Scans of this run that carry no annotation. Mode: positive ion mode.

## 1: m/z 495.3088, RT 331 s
high, > 50 %: m/z 495.306
low, ≤ 15 %: m/z 464.145; 435.267; 431.250; 333.240; 137.137; 123.041

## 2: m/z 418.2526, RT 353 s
high, > 50 %: m/z 418.257
mid, 15–50 %: m/z 409.157; 391.147; 373.137; 355.125; 323.890; 119.082

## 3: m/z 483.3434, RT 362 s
high, > 50 %: m/z 483.344; 437.264
mid, 15–50 %: m/z 299.257
low, ≤ 15 %: m/z 447.237; 438.268; 423.193; 365.164

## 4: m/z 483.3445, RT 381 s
high, > 50 %: m/z 483.345; 481.331
low, ≤ 15 %: m/z 480.317; 137.127

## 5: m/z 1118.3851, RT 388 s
high, > 50 %: m/z 644.011
mid, 15–50 %: m/z 497.358
low, ≤ 15 %: m/z 645.014; 498.363

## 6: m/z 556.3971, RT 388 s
high, > 50 %: m/z 497.360
mid, 15–50 %: m/z 498.364
low, ≤ 15 %: m/z 499.366; 366.221

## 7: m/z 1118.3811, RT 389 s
high, > 50 %: m/z 644.013
mid, 15–50 %: m/z 497.358
low, ≤ 15 %: m/z 646.013; 645.024; 515.360; 499.369; 498.366; 226.953

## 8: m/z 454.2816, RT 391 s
high, > 50 %: m/z 454.282
mid, 15–50 %: m/z 155.008
low, ≤ 15 %: m/z 451.775; 451.281; 218.099; 187.147; 185.131; 175.146; 173.131; 163.145; 161.132; 149.129; 147.115; 145.099; 135.113; 121.105; 107.083; 95.085

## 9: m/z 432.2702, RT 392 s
high, > 50 %: m/z 432.268
mid, 15–50 %: m/z 429.265
low, ≤ 15 %: m/z 429.761; 255.201; 215.179; 157.016; 121.099; 90.973

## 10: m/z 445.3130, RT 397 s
high, > 50 %: m/z 445.314
mid, 15–50 %: m/z 437.188; 419.179
low, ≤ 15 %: m/z 438.192; 401.164; 383.151; 365.144; 199.147; 159.115; 133.099; 109.099

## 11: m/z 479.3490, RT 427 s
high, > 50 %: m/z 479.348
low, ≤ 15 %: m/z 345.232; 195.174

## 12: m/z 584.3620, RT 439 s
high, > 50 %: m/z 561.345
mid, 15–50 %: m/z 579.358; 562.349
low, ≤ 15 %: m/z 581.361; 580.355; 563.350; 545.336; 544.355; 543.332; 380.835; 279.229; 131.003

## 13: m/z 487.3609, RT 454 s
high, > 50 %: m/z 487.361
low, ≤ 15 %: m/z 485.333; 376.173; 375.169; 319.106; 263.047; 123.079; 80.946

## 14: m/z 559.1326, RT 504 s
high, > 50 %: m/z 559.130
low, ≤ 15 %: m/z 225.058; 80.948

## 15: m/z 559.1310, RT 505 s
high, > 50 %: m/z 559.128

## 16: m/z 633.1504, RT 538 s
high, > 50 %: m/z 633.150
low, ≤ 15 %: m/z 357.065; 356.056; 346.797; 285.009; 223.065; 80.950

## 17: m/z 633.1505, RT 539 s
high, > 50 %: m/z 633.150
low, ≤ 15 %: m/z 361.025; 358.072; 286.012; 285.009; 223.063

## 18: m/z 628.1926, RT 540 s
high, > 50 %: m/z 355.066
mid, 15–50 %: m/z 371.098; 357.060; 356.070; 341.014; 300.062; 299.062; 297.077; 285.010; 282.058; 281.048; 225.040; 223.063; 184.886; 171.009; 167.054

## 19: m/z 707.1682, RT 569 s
high, > 50 %: m/z 707.169
low, ≤ 15 %: m/z 373.093; 372.098; 359.064; 357.058; 356.070; 355.072; 301.060; 284.813; 223.063; 184.889

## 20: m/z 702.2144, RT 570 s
high, > 50 %: m/z 355.068; 299.061
mid, 15–50 %: m/z 429.086; 359.027; 357.065; 356.069; 341.019; 286.015; 285.008; 281.051; 267.000; 224.061; 223.060
low, ≤ 15 %: m/z 430.087; 371.105; 301.059; 225.046; 82.944

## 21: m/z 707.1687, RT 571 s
high, > 50 %: m/z 707.169
low, ≤ 15 %: m/z 705.468; 643.567; 361.023; 360.032; 357.066; 356.062; 355.069; 284.810; 224.061; 223.066; 184.893; 148.063; 82.943; 80.949

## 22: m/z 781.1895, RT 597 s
high, > 50 %: m/z 781.188
low, ≤ 15 %: m/z 431.095; 371.098; 360.026; 359.027; 358.066; 357.066; 356.067; 355.068; 301.061; 300.064; 299.060; 285.007; 284.813; 282.051; 225.045; 224.062; 223.062

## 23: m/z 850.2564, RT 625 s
high, > 50 %: m/z 355.069
mid, 15–50 %: m/z 429.086; 371.100; 359.029; 357.066; 356.069; 341.016; 299.060; 223.062
low, ≤ 15 %: m/z 445.119; 430.091; 372.099; 360.028; 297.082; 285.010; 281.051; 224.063; 149.043

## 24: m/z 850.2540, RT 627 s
high, > 50 %: m/z 355.069
mid, 15–50 %: m/z 429.088; 372.103; 371.101; 359.029; 357.061; 356.069; 299.060; 281.050; 223.062
low, ≤ 15 %: m/z 445.121; 430.086; 360.024; 341.014; 300.064; 297.085; 266.999; 239.092

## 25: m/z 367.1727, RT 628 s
high, > 50 %: m/z 365.189; 324.366; 284.297; 251.085; 209.072; 193.081; 179.107; 124.082; 121.099

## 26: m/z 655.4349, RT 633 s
high, > 50 %: m/z 655.432; 460.296
mid, 15–50 %: m/z 461.298; 445.269
low, ≤ 15 %: m/z 479.316; 478.314; 462.313; 446.275; 444.298; 417.243; 311.148; 255.131; 235.126; 209.076; 80.947

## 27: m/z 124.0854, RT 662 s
high, > 50 %: m/z 122.095
mid, 15–50 %: m/z 124.086; 121.086; 107.071; 106.063
low, ≤ 15 %: m/z 120.079; 116.972; 108.073; 83.058; 77.037

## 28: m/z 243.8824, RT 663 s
high, > 50 %: m/z 124.085
mid, 15–50 %: m/z 148.084; 143.969; 133.973
low, ≤ 15 %: m/z 228.891; 192.870; 135.987; 115.959; 107.060; 95.084

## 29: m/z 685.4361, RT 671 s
high, > 50 %: m/z 685.436
low, ≤ 15 %: m/z 683.598; 683.529; 445.053; 237.112; 216.919; 208.890; 156.996

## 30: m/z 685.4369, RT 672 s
high, > 50 %: m/z 685.435

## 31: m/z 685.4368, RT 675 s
high, > 50 %: m/z 685.436

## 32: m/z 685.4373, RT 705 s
high, > 50 %: m/z 685.437
low, ≤ 15 %: m/z 683.633; 683.417; 267.117; 243.939; 226.954; 184.897; 179.066; 158.964; 90.975

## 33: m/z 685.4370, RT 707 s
high, > 50 %: m/z 685.434
low, ≤ 15 %: m/z 683.445; 389.250; 353.162; 255.120; 226.948; 216.922; 158.962; 133.973; 132.982; 90.977; 80.946

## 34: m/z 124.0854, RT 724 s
high, > 50 %: m/z 122.095
mid, 15–50 %: m/z 121.086; 107.071; 106.064
low, ≤ 15 %: m/z 124.084; 120.078; 108.072; 92.049; 83.057; 81.068; 79.052; 77.037

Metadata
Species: Mus musculus
Acquired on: maXis
Preparation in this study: Samples extracted in 1:1 methanol/water with sulfamethazine, homogenized, dried and resuspended with sulfadimethoxine; C18 reversed-phase UHPLC-MS/MS on a Q-Exactive.
Genotype: TH-Cre
Treatment: activating DREADD virus with C21
Time: day 5 of C21
Material: feces
MassIVE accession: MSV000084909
